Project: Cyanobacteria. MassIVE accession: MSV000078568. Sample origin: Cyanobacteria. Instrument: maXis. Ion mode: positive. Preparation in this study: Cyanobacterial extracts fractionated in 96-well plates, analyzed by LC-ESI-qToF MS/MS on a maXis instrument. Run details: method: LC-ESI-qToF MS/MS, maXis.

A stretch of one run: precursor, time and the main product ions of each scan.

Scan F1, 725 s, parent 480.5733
mz 478.764 abund 100 | mz 185.192 abund 81 | mz 402.151 abund 65 | mz 451.061 abund 65 | mz 160.049 abund 59 | mz 425.316 abund 59 | mz 419.466 abund 58 | mz 442.524 abund 58 | mz 472.195 abund 58 | mz 225.109 abund 57 | mz 425.678 abund 54 | mz 139.176 abund 52 | mz 272.968 abund 51 | mz 284.022 abund 51

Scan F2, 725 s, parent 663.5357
mz 495.503 abund 100 | mz 439.415 abund 81 | mz 496.509 abund 61 | mz 551.599 abund 39 | mz 363.099 abund 31 | mz 383.325 abund 31 | mz 227.064 abund 27 | mz 497.514 abund 24 | mz 608.683 abund 21 | mz 327.244 abund 17 | mz 440.418 abund 17 | mz 251.172 abund 17 | mz 661.792 abund 17 | mz 607.679 abund 15 | mz 660.787 abund 14 | mz 441.418 abund 14 | mz 431.128 abund 13 | mz 552.605 abund 11 | mz 257.257 abund 11 | mz 461.161 abund 11 | mz 422.125 abund 10 | mz 437.451 abund 10 | mz 495.439 abund 10 | mz 364.117 abund 9 | mz 337.167 abund 9 | mz 526.222 abund 9 | mz 661.776 abund 9 | mz 307.264 abund 9 | mz 363.339 abund 9 | mz 159.043 abund 9 | mz 393.393 abund 9 | mz 629.690 abund 8 | mz 144.070 abund 8 | mz 581.008 abund 8 | mz 609.699 abund 8 | mz 295.084 abund 8

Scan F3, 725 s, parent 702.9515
mz 431.123 abund 100 | mz 227.061 abund 88 | mz 495.504 abund 47 | mz 663.777 abund 42 | mz 159.040 abund 36 | mz 567.161 abund 32 | mz 363.103 abund 28 | mz 499.141 abund 23 | mz 439.414 abund 15 | mz 635.182 abund 15 | mz 551.596 abund 14 | mz 295.079 abund 14 | mz 699.821 abund 14 | mz 699.323 abund 12 | mz 365.107 abund 10 | mz 433.135 abund 10 | mz 432.129 abund 10 | mz 607.691 abund 8 | mz 327.241 abund 8 | mz 157.067 abund 8 | mz 293.197 abund 8 | mz 700.318 abund 8 | mz 359.330 abund 7 | mz 701.130 abund 7 | mz 500.146 abund 7 | mz 670.295 abund 7 | mz 221.281 abund 7 | mz 372.351 abund 7 | mz 405.110 abund 7 | mz 511.104 abund 7 | mz 700.868 abund 7 | mz 361.344 abund 6 | mz 565.358 abund 6 | mz 143.104 abund 6 | mz 627.509 abund 6 | mz 655.448 abund 6

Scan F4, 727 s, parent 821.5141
mz 685.769 abund 100 | mz 686.771 abund 64 | mz 687.768 abund 25 | mz 227.062 abund 16 | mz 363.109 abund 15 | mz 161.186 abund 11 | mz 703.201 abund 7 | mz 771.242 abund 6 | mz 493.532 abund 6 | mz 433.115 abund 6 | mz 295.081 abund 6 | mz 819.923 abund 5 | mz 635.187 abund 5 | mz 133.145 abund 5 | mz 380.088 abund 5 | mz 157.162 abund 5 | mz 488.587 abund 5 | mz 685.898 abund 5 | mz 493.023 abund 5 | mz 818.935 abund 5 | mz 818.451 abund 5 | mz 159.044 abund 4 | mz 266.089 abund 4 | mz 389.180 abund 4 | mz 516.216 abund 4 | mz 414.009 abund 4 | mz 818.224 abund 4 | mz 163.201 abund 4 | mz 667.644 abund 4 | mz 817.882 abund 4 | mz 162.201 abund 4 | mz 302.327 abund 4 | mz 486.029 abund 4 | mz 567.159 abund 4 | mz 749.905 abund 4 | mz 761.220 abund 4

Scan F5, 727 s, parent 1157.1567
mz 494.806 abund 100 | mz 495.810 abund 54 | mz 499.141 abund 24 | mz 227.061 abund 20 | mz 496.814 abund 17 | mz 685.755 abund 14 | mz 363.103 abund 7 | mz 431.126 abund 6 | mz 492.749 abund 6 | mz 392.435 abund 6 | mz 493.456 abund 5 | mz 722.223 abund 5 | mz 501.140 abund 5 | mz 557.186 abund 5 | mz 839.248 abund 5 | mz 492.799 abund 5 | mz 277.270 abund 4 | mz 159.044 abund 4 | mz 380.112 abund 4 | mz 417.476 abund 4 | mz 814.333 abund 4 | mz 217.026 abund 4 | mz 501.417 abund 4 | mz 448.128 abund 4 | mz 649.500 abund 4 | mz 1091.819 abund 4 | mz 495.151 abund 4 | mz 499.604 abund 4 | mz 687.793 abund 4 | mz 731.168 abund 4 | mz 1142.198 abund 4 | mz 314.089 abund 4 | mz 609.171 abund 4 | mz 669.512 abund 4 | mz 774.026 abund 4 | mz 1030.260 abund 4

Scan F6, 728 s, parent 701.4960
mz 431.122 abund 100 | mz 227.062 abund 51 | mz 363.102 abund 37 | mz 567.164 abund 30 | mz 699.332 abund 26 | mz 159.040 abund 23 | mz 698.829 abund 18 | mz 499.141 abund 14 | mz 228.065 abund 9 | mz 295.079 abund 9 | mz 635.201 abund 9 | mz 669.776 abund 8 | mz 699.825 abund 8 | mz 433.126 abund 8 | mz 105.053 abund 7 | mz 345.334 abund 6 | mz 421.147 abund 5 | mz 497.177 abund 5 | mz 470.169 abund 5 | mz 569.169 abund 5 | mz 607.697 abund 5 | mz 229.062 abund 5 | mz 498.745 abund 5 | mz 670.768 abund 5 | mz 495.359 abund 5 | mz 367.099 abund 4 | mz 425.345 abund 4 | mz 390.052 abund 4 | mz 401.416 abund 4 | mz 134.044 abund 4 | mz 274.225 abund 4 | mz 587.310 abund 4 | mz 431.062 abund 4 | mz 569.644 abund 4 | mz 538.863 abund 4 | mz 551.575 abund 4

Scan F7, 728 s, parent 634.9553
mz 227.062 abund 100 | mz 363.102 abund 84 | mz 431.123 abund 57 | mz 159.041 abund 28 | mz 364.106 abund 15 | mz 295.082 abund 9 | mz 499.144 abund 9 | mz 632.895 abund 9 | mz 569.583 abund 8 | mz 591.597 abund 8 | mz 369.437 abund 8 | mz 599.198 abund 8 | mz 228.065 abund 8 | mz 613.392 abund 7 | mz 301.119 abund 7 | mz 421.441 abund 7 | mz 423.479 abund 7 | mz 366.653 abund 6 | mz 433.127 abund 6 | mz 231.176 abund 6 | mz 567.172 abund 6 | mz 566.892 abund 6 | mz 266.095 abund 6 | mz 614.956 abund 6 | mz 46.053 abund 5 | mz 596.755 abund 5 | mz 432.131 abund 5

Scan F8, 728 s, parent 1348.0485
mz 685.766 abund 100 | mz 686.773 abund 50 | mz 687.775 abund 10 | mz 431.116 abund 4 | mz 688.762 abund 3 | mz 364.111 abund 3 | mz 913.852 abund 3 | mz 366.390 abund 3 | mz 635.186 abund 3 | mz 107.000 abund 2 | mz 995.241 abund 2 | mz 459.346 abund 2 | mz 534.395 abund 2 | mz 568.899 abund 2 | mz 690.690 abund 2 | mz 1017.278 abund 2 | mz 507.617 abund 2 | mz 703.788 abund 2 | mz 727.814 abund 2 | mz 993.245 abund 2 | mz 567.174 abund 2 | mz 690.518 abund 2 | mz 1131.598 abund 2 | mz 672.373 abund 2 | mz 686.678 abund 2 | mz 1012.161 abund 2 | mz 1180.426 abund 2 | mz 1213.322 abund 2 | mz 266.085 abund 2 | mz 557.124 abund 2 | mz 839.243 abund 2 | mz 910.281 abund 2 | mz 1258.344 abund 2

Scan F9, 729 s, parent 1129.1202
mz 466.762 abund 100 | mz 467.762 abund 56 | mz 227.061 abund 19 | mz 468.766 abund 13 | mz 448.113 abund 9 | mz 363.098 abund 9 | mz 461.285 abund 9 | mz 466.408 abund 9 | mz 1025.293 abund 8 | mz 469.776 abund 8 | mz 839.235 abund 7 | mz 720.197 abund 7 | mz 342.292 abund 7 | mz 1043.793 abund 7 | mz 289.229 abund 6 | mz 1057.281 abund 6 | mz 283.811 abund 6 | mz 295.080 abund 6 | mz 265.118 abund 6 | mz 873.255 abund 6 | mz 972.141 abund 6 | mz 465.562 abund 6 | mz 685.762 abund 6 | mz 798.954 abund 6 | mz 1009.319 abund 6 | mz 229.059 abund 5 | mz 431.124 abund 5 | mz 516.142 abund 5 | mz 1060.292 abund 5 | mz 266.090 abund 5 | mz 461.135 abund 5 | mz 635.172 abund 5 | mz 379.082 abund 5 | mz 390.398 abund 5 | mz 407.357 abund 5 | mz 467.565 abund 5

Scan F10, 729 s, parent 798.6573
mz 136.178 abund 100 | mz 137.175 abund 35 | mz 159.044 abund 21 | mz 686.760 abund 20 | mz 227.061 abund 19 | mz 567.167 abund 18 | mz 687.782 abund 17 | mz 685.772 abund 16 | mz 431.127 abund 16 | mz 133.147 abund 14 | mz 727.813 abund 13 | mz 135.064 abund 12 | mz 321.016 abund 11 | mz 499.145 abund 11 | mz 794.968 abund 10 | mz 118.150 abund 10 | mz 528.246 abund 8 | mz 349.139 abund 8 | mz 136.096 abund 8 | mz 595.641 abund 8 | mz 136.153 abund 8 | mz 432.119 abund 8 | mz 588.758 abund 8 | mz 796.902 abund 8 | mz 636.973 abund 8 | mz 664.904 abund 8 | mz 368.076 abund 7 | mz 357.321 abund 7 | mz 175.036 abund 7 | mz 229.122 abund 7 | mz 762.179 abund 7 | mz 393.081 abund 7 | mz 135.159 abund 7 | mz 252.996 abund 7 | mz 435.250 abund 7 | mz 709.779 abund 7

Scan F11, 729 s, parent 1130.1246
mz 466.760 abund 100 | mz 467.763 abund 61 | mz 567.174 abund 14 | mz 431.114 abund 12 | mz 227.063 abund 12 | mz 468.765 abund 12 | mz 159.036 abund 10 | mz 333.365 abund 7 | mz 473.156 abund 7 | mz 686.773 abund 7 | mz 267.099 abund 7 | mz 329.311 abund 7 | mz 555.288 abund 7 | mz 557.100 abund 6 | mz 925.320 abund 6 | mz 266.088 abund 6 | mz 800.237 abund 6 | mz 339.283 abund 5 | mz 465.480 abund 5 | mz 614.546 abund 5 | mz 130.050 abund 5 | mz 469.475 abund 5 | mz 839.298 abund 5 | mz 243.040 abund 5 | mz 251.087 abund 5 | mz 843.553 abund 5 | mz 421.102 abund 5 | mz 685.760 abund 5 | mz 1096.597 abund 5 | mz 475.562 abund 5 | mz 946.193 abund 5 | mz 1094.278 abund 5 | mz 575.813 abund 5 | mz 677.202 abund 5 | mz 229.071 abund 5 | mz 469.765 abund 5

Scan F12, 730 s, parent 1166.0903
mz 685.768 abund 100 | mz 227.061 abund 32 | mz 686.770 abund 30 | mz 499.138 abund 18 | mz 687.770 abund 15 | mz 363.105 abund 10 | mz 509.817 abund 9 | mz 508.810 abund 9 | mz 228.069 abund 8 | mz 431.124 abund 8 | mz 567.159 abund 7 | mz 561.634 abund 7 | mz 771.235 abund 7 | mz 159.041 abund 7 | mz 175.020 abund 7 | mz 890.195 abund 7 | mz 625.152 abund 6 | mz 833.253 abund 6 | mz 1084.318 abund 6 | mz 963.993 abund 6 | mz 372.058 abund 6 | mz 685.557 abund 6 | mz 726.829 abund 6 | mz 792.177 abund 6 | mz 511.553 abund 6 | mz 528.251 abund 6 | mz 837.885 abund 6 | mz 1127.282 abund 6 | mz 107.002 abund 6 | mz 198.067 abund 6 | mz 625.331 abund 6 | mz 687.805 abund 6 | mz 1131.302 abund 6 | mz 686.356 abund 6 | mz 399.023 abund 5 | mz 502.767 abund 5

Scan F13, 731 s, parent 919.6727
mz 591.546 abund 100 | mz 832.958 abund 47 | mz 592.549 abund 40 | mz 677.625 abund 24 | mz 659.606 abund 23 | mz 227.062 abund 21 | mz 902.978 abund 21 | mz 901.988 abund 21 | mz 503.488 abund 21 | mz 833.949 abund 21 | mz 678.625 abund 20 | mz 660.612 abund 20 | mz 476.485 abund 19 | mz 531.496 abund 18 | mz 532.505 abund 16 | mz 559.501 abund 16 | mz 257.225 abund 16 | mz 520.498 abund 15 | mz 834.991 abund 14 | mz 903.988 abund 14 | mz 261.258 abund 12 | mz 860.952 abund 11 | mz 477.490 abund 11 | mz 363.096 abund 11 | mz 504.493 abund 10 | mz 876.993 abund 10 | mz 295.073 abund 10 | mz 859.970 abund 10 | mz 478.480 abund 9 | mz 691.715 abund 9 | mz 875.988 abund 9 | mz 550.536 abund 9 | mz 610.599 abund 9 | mz 560.504 abund 9 | mz 661.637 abund 9 | mz 685.768 abund 9

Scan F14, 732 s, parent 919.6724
mz 591.545 abund 100 | mz 592.550 abund 42 | mz 531.498 abund 33 | mz 227.059 abund 28 | mz 677.622 abund 28 | mz 559.503 abund 21 | mz 678.624 abund 21 | mz 659.601 abund 20 | mz 477.493 abund 20 | mz 593.556 abund 18 | mz 833.954 abund 18 | mz 832.950 abund 16 | mz 504.489 abund 16 | mz 901.982 abund 15 | mz 503.487 abund 15 | mz 257.222 abund 15 | mz 159.040 abund 15 | mz 660.606 abund 14 | mz 363.100 abund 12 | mz 876.984 abund 11 | mz 679.621 abund 10 | mz 815.937 abund 10 | mz 685.760 abund 10 | mz 902.985 abund 10 | mz 875.991 abund 10 | mz 889.956 abund 9 | mz 532.498 abund 9 | mz 560.501 abund 9 | mz 505.497 abund 9 | mz 625.564 abund 8 | mz 816.974 abund 8 | mz 537.496 abund 8 | mz 563.534 abund 8 | mz 519.497 abund 8 | mz 854.132 abund 7 | mz 870.919 abund 7

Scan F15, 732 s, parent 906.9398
mz 227.060 abund 100 | mz 363.103 abund 31 | mz 431.123 abund 23 | mz 771.217 abund 19 | mz 905.003 abund 18 | mz 635.182 abund 17 | mz 295.088 abund 14 | mz 825.934 abund 13 | mz 567.156 abund 13 | mz 904.006 abund 12 | mz 886.985 abund 12 | mz 499.153 abund 10 | mz 159.042 abund 9 | mz 772.248 abund 9 | mz 885.980 abund 8 | mz 704.204 abund 8 | mz 703.197 abund 8 | mz 839.239 abund 7 | mz 132.969 abund 7 | mz 826.934 abund 7 | mz 827.947 abund 7 | mz 229.089 abund 6 | mz 587.569 abund 6 | mz 380.098 abund 5 | mz 215.255 abund 5 | mz 863.270 abund 5 | mz 321.022 abund 5 | mz 637.208 abund 5 | mz 269.123 abund 5 | mz 245.220 abund 5 | mz 407.456 abund 5 | mz 486.449 abund 5 | mz 737.719 abund 5 | mz 839.302 abund 5 | mz 884.394 abund 5 | mz 364.114 abund 5

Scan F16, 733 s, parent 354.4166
mz 217.034 abund 100 | mz 275.251 abund 88 | mz 322.340 abund 85 | mz 204.770 abund 75 | mz 288.298 abund 75 | mz 315.249 abund 75 | mz 159.043 abund 71 | mz 284.280 abund 68

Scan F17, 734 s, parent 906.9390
mz 227.061 abund 100 | mz 903.997 abund 42 | mz 363.100 abund 39 | mz 635.183 abund 32 | mz 499.143 abund 22 | mz 771.225 abund 22 | mz 567.155 abund 21 | mz 905.000 abund 19 | mz 431.121 abund 18 | mz 295.080 abund 15 | mz 703.201 abund 13 | mz 904.107 abund 12 | mz 432.130 abund 12 | mz 609.560 abund 12 | mz 494.507 abund 11 | mz 531.526 abund 11 | mz 245.216 abund 11 | mz 159.039 abund 10 | mz 228.063 abund 10 | mz 421.118 abund 10 | mz 466.755 abund 9 | mz 576.583 abund 9 | mz 263.183 abund 9 | mz 599.138 abund 8 | mz 267.092 abund 8 | mz 839.240 abund 8 | mz 241.292 abund 8 | mz 773.229 abund 8 | mz 815.699 abund 8 | mz 870.925 abund 8 | mz 826.935 abund 8 | mz 521.507 abund 8 | mz 771.012 abund 8 | mz 840.092 abund 8 | mz 607.599 abund 7 | mz 839.532 abund 7

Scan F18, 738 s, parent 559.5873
mz 375.732 abund 100 | mz 432.996 abund 100 | mz 517.801 abund 93 | mz 542.749 abund 93 | mz 516.767 abund 88 | mz 159.034 abund 82 | mz 295.090 abund 70 | mz 353.245 abund 70 | mz 433.291 abund 70 | mz 284.958 abund 68 | mz 388.424 abund 68 | mz 557.717 abund 68 | mz 146.187 abund 67 | mz 527.101 abund 67 | mz 556.821 abund 67 | mz 163.069 abund 65 | mz 492.167 abund 65 | mz 516.095 abund 63 | mz 380.103 abund 61

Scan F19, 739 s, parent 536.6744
mz 438.706 abund 100 | mz 266.086 abund 82 | mz 521.831 abund 82 | mz 533.610 abund 79 | mz 159.045 abund 78 | mz 363.104 abund 72 | mz 478.773 abund 72 | mz 460.719 abund 71 | mz 318.967 abund 62 | mz 472.033 abund 62 | mz 503.381 abund 61 | mz 149.844 abund 60 | mz 534.586 abund 60 | mz 492.792 abund 57 | mz 130.050 abund 56 | mz 179.861 abund 56 | mz 405.104 abund 56 | mz 163.016 abund 54 | mz 198.074 abund 54 | mz 367.078 abund 53 | mz 401.387 abund 53 | mz 471.168 abund 53 | mz 533.656 abund 53 | mz 281.237 abund 51 | mz 418.889 abund 51 | mz 520.631 abund 51 | mz 533.801 abund 51 | mz 534.810 abund 51 | mz 403.267 abund 50

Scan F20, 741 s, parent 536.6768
mz 454.014 abund 100 | mz 333.375 abund 59 | mz 209.217 abund 57 | mz 534.852 abund 57 | mz 221.257 abund 56 | mz 227.061 abund 56 | mz 520.828 abund 56 | mz 534.086 abund 56 | mz 482.762 abund 53 | mz 533.638 abund 50 | mz 494.778 abund 49 | mz 265.244 abund 48 | mz 366.122 abund 48 | mz 492.795 abund 47 | mz 527.466 abund 47 | mz 167.110 abund 43 | mz 179.957 abund 43 | mz 216.966 abund 43 | mz 464.709 abund 43 | mz 228.062 abund 42 | mz 337.103 abund 42 | mz 534.632 abund 42 | mz 159.041 abund 40 | mz 334.106 abund 40 | mz 165.089 abund 39 | mz 533.806 abund 29

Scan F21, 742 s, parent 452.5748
mz 200.908 abund 100 | mz 385.317 abund 100 | mz 386.247 abund 86 | mz 319.370 abund 83 | mz 393.288 abund 80 | mz 227.006 abund 76 | mz 262.087 abund 76 | mz 111.143 abund 75 | mz 288.272 abund 75 | mz 342.422 abund 73 | mz 449.290 abund 71 | mz 384.278 abund 64 | mz 252.934 abund 61 | mz 387.264 abund 61 | mz 388.229 abund 61 | mz 450.873 abund 61

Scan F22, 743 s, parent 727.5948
mz 685.599 abund 100 | mz 686.603 abund 51 | mz 687.610 abund 9 | mz 227.001 abund 7 | mz 592.965 abund 5 | mz 266.028 abund 5 | mz 556.184 abund 5 | mz 705.618 abund 5 | mz 244.008 abund 5 | mz 494.701 abund 4 | mz 215.203 abund 4 | mz 691.614 abund 4 | mz 466.151 abund 4 | mz 683.548 abund 4 | mz 559.009 abund 4 | mz 715.363 abund 4 | mz 726.028 abund 4 | mz 217.991 abund 4 | mz 229.009 abund 4 | mz 297.005 abund 4 | mz 684.633 abund 4 | mz 690.630 abund 4 | mz 690.735 abund 4 | mz 660.938 abund 4 | mz 253.932 abund 3 | mz 446.989 abund 3 | mz 475.054 abund 3 | mz 536.326 abund 3 | mz 668.502 abund 3 | mz 378.672 abund 3 | mz 663.146 abund 3 | mz 725.664 abund 3 | mz 216.973 abund 3 | mz 363.004 abund 3 | mz 388.952 abund 3 | mz 658.566 abund 3

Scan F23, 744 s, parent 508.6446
mz 506.570 abund 100 | mz 371.166 abund 85 | mz 256.297 abund 84 | mz 372.166 abund 81 | mz 271.328 abund 70 | mz 301.212 abund 67 | mz 466.487 abund 59 | mz 309.078 abund 51 | mz 478.178 abund 51 | mz 367.131 abund 50 | mz 99.133 abund 49 | mz 127.144 abund 49 | mz 254.296 abund 49 | mz 329.234 abund 48 | mz 158.961 abund 47 | mz 257.262 abund 47 | mz 439.144 abund 47 | mz 466.521 abund 47 | mz 270.277 abund 45 | mz 339.155 abund 45 | mz 358.360 abund 45 | mz 479.218 abund 45 | mz 334.804 abund 44 | mz 469.331 abund 44 | mz 480.539 abund 44 | mz 506.536 abund 44 | mz 284.331 abund 43 | mz 505.522 abund 43 | mz 380.423 abund 42 | mz 242.251 abund 34 | mz 441.302 abund 34

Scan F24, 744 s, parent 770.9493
mz 226.952 abund 100 | mz 430.914 abund 25 | mz 158.964 abund 25 | mz 498.903 abund 24 | mz 566.890 abund 18 | mz 362.927 abund 15 | mz 634.876 abund 12 | mz 702.853 abund 8 | mz 252.880 abund 5 | mz 495.189 abund 5 | mz 500.902 abund 5 | mz 768.621 abund 5 | mz 91.981 abund 5 | mz 195.139 abund 5 | mz 264.135 abund 4 | mz 243.925 abund 4 | mz 456.824 abund 4 | mz 568.897 abund 4 | mz 432.917 abund 4 | mz 466.521 abund 4 | mz 364.938 abund 4 | mz 499.903 abund 4 | mz 563.925 abund 4 | mz 216.095 abund 4 | mz 431.919 abund 4 | mz 469.928 abund 4 | mz 568.300 abund 4 | mz 755.660 abund 4 | mz 767.528 abund 4 | mz 90.973 abund 4 | mz 156.989 abund 4 | mz 227.952 abund 4 | mz 441.276 abund 4 | mz 108.077 abund 4 | mz 212.207 abund 4 | mz 703.874 abund 4

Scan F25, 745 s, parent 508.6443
mz 506.558 abund 100 | mz 362.923 abund 39 | mz 256.264 abund 36 | mz 226.947 abund 33 | mz 503.572 abund 30 | mz 505.040 abund 30 | mz 254.283 abund 27 | mz 505.381 abund 26 | mz 270.326 abund 26 | mz 371.163 abund 26 | mz 243.937 abund 25 | mz 437.275 abund 25 | mz 465.520 abund 24 | mz 156.071 abund 24 | mz 464.966 abund 23 | mz 235.153 abund 23 | mz 272.312 abund 23 | mz 440.155 abund 23 | mz 506.239 abund 23 | mz 349.881 abund 22 | mz 240.267 abund 21 | mz 464.517 abund 21 | mz 505.304 abund 21 | mz 299.897 abund 21 | mz 439.149 abund 21 | mz 504.796 abund 20 | mz 284.332 abund 20 | mz 456.666 abund 20 | mz 502.344 abund 20 | mz 257.304 abund 19 | mz 486.306 abund 19 | mz 285.328 abund 19

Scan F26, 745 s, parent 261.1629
mz 188.981 abund 100 | mz 134.080 abund 82 | mz 259.091 abund 80 | mz 259.018 abund 78 | mz 259.280 abund 78 | mz 214.110 abund 73 | mz 258.278 abund 73 | mz 259.120 abund 73

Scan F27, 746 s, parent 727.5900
mz 685.433 abund 100 | mz 686.437 abund 60 | mz 226.951 abund 22 | mz 687.440 abund 15 | mz 688.448 abund 14 | mz 725.476 abund 5 | mz 412.998 abund 5 | mz 378.109 abund 5 | mz 592.505 abund 5 | mz 660.827 abund 5 | mz 679.345 abund 5 | mz 127.077 abund 5 | mz 299.911 abund 5 | mz 725.434 abund 5 | mz 292.955 abund 5 | mz 457.848 abund 4 | mz 668.645 abund 4 | mz 265.956 abund 4 | mz 448.908 abund 4 | mz 494.562 abund 4 | mz 658.357 abund 4 | mz 581.858 abund 4 | mz 690.433 abund 4 | mz 215.066 abund 4 | mz 319.226 abund 4 | mz 320.863 abund 4 | mz 333.949 abund 4 | mz 685.188 abund 4 | mz 689.440 abund 4 | mz 724.756 abund 4 | mz 300.942 abund 4 | mz 634.871 abund 4 | mz 644.375 abund 4 | mz 352.903 abund 4 | mz 523.600 abund 4 | mz 593.479 abund 4

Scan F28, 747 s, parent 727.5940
mz 685.432 abund 100 | mz 686.438 abund 62 | mz 687.442 abund 19 | mz 226.949 abund 17 | mz 688.442 abund 11 | mz 158.956 abund 8 | mz 522.866 abund 7 | mz 320.860 abund 6 | mz 256.962 abund 6 | mz 670.369 abund 6 | mz 725.420 abund 6 | mz 698.490 abund 6 | mz 378.143 abund 5 | mz 476.859 abund 5 | mz 687.632 abund 5 | mz 283.968 abund 5 | mz 401.939 abund 5 | mz 345.143 abund 5 | mz 569.889 abund 5 | mz 308.808 abund 5 | mz 431.191 abund 4 | mz 431.910 abund 4 | mz 566.891 abund 4 | mz 567.891 abund 4 | mz 220.145 abund 4 | mz 594.905 abund 4 | mz 724.942 abund 4 | mz 411.119 abund 4 | mz 592.844 abund 4 | mz 253.069 abund 4 | mz 415.789 abund 4 | mz 506.527 abund 4 | mz 660.789 abund 4 | mz 676.060 abund 4 | mz 252.869 abund 4 | mz 362.920 abund 4

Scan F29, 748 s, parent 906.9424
mz 226.952 abund 100 | mz 362.926 abund 57 | mz 634.874 abund 44 | mz 430.917 abund 37 | mz 903.562 abund 33 | mz 770.851 abund 31 | mz 158.963 abund 25 | mz 498.898 abund 24 | mz 702.867 abund 23 | mz 904.571 abund 22 | mz 520.246 abund 17 | mz 460.220 abund 15 | mz 519.235 abund 15 | mz 567.892 abund 14 | mz 521.247 abund 13 | mz 771.842 abund 13 | mz 228.953 abund 12 | mz 591.267 abund 11 | mz 607.294 abund 11 | mz 838.833 abund 11 | mz 503.514 abund 11 | mz 348.981 abund 11 | mz 543.819 abund 10 | mz 839.860 abund 10 | mz 228.070 abund 10 | mz 185.116 abund 9 | mz 304.182 abund 9 | mz 371.161 abund 9 | mz 279.299 abund 9 | mz 282.107 abund 9 | mz 564.871 abund 9 | mz 702.935 abund 9 | mz 885.572 abund 9 | mz 537.208 abund 9 | mz 671.866 abund 9 | mz 283.261 abund 8

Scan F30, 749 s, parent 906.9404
mz 226.952 abund 100 | mz 702.862 abund 40 | mz 362.926 abund 30 | mz 634.879 abund 29 | mz 770.850 abund 26 | mz 498.902 abund 24 | mz 430.915 abund 22 | mz 158.963 abund 18 | mz 903.572 abund 18 | mz 566.888 abund 15 | mz 520.245 abund 11 | mz 771.852 abund 11 | mz 216.925 abund 10 | mz 294.939 abund 10 | mz 904.564 abund 9 | mz 607.292 abund 9 | mz 635.883 abund 8 | mz 227.954 abund 7 | mz 226.995 abund 7 | mz 617.489 abund 7 | mz 716.774 abund 6 | mz 286.142 abund 6 | mz 363.937 abund 6 | mz 460.237 abund 6 | mz 525.355 abund 6 | mz 539.262 abund 6 | mz 230.922 abund 6 | mz 287.129 abund 6 | mz 413.266 abund 6 | mz 493.243 abund 6 | mz 549.477 abund 6 | mz 626.836 abund 6 | mz 422.877 abund 6 | mz 508.573 abund 6 | mz 839.689 abund 6 | mz 364.936 abund 6

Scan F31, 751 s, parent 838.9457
mz 226.980 abund 100 | mz 430.971 abund 28 | mz 566.962 abund 24 | mz 702.954 abund 20 | mz 362.971 abund 18 | mz 634.965 abund 16 | mz 158.983 abund 12 | mz 703.958 abund 8 | mz 498.964 abund 7 | mz 705.009 abund 6 | mz 229.990 abund 6 | mz 228.983 abund 6 | mz 291.223 abund 5 | mz 255.962 abund 5 | mz 271.959 abund 5 | mz 771.581 abund 5 | mz 174.082 abund 5 | mz 227.981 abund 5 | mz 367.127 abund 5 | mz 218.946 abund 5 | mz 226.894 abund 5 | mz 159.008 abund 4 | mz 275.212 abund 4 | mz 221.948 abund 4 | mz 673.457 abund 4 | mz 770.944 abund 4 | mz 266.175 abund 4 | mz 298.344 abund 4 | mz 461.358 abund 4 | mz 223.939 abund 4 | mz 242.956 abund 4 | mz 294.977 abund 4 | mz 351.006 abund 4 | mz 394.930 abund 4 | mz 431.961 abund 4 | mz 772.600 abund 4
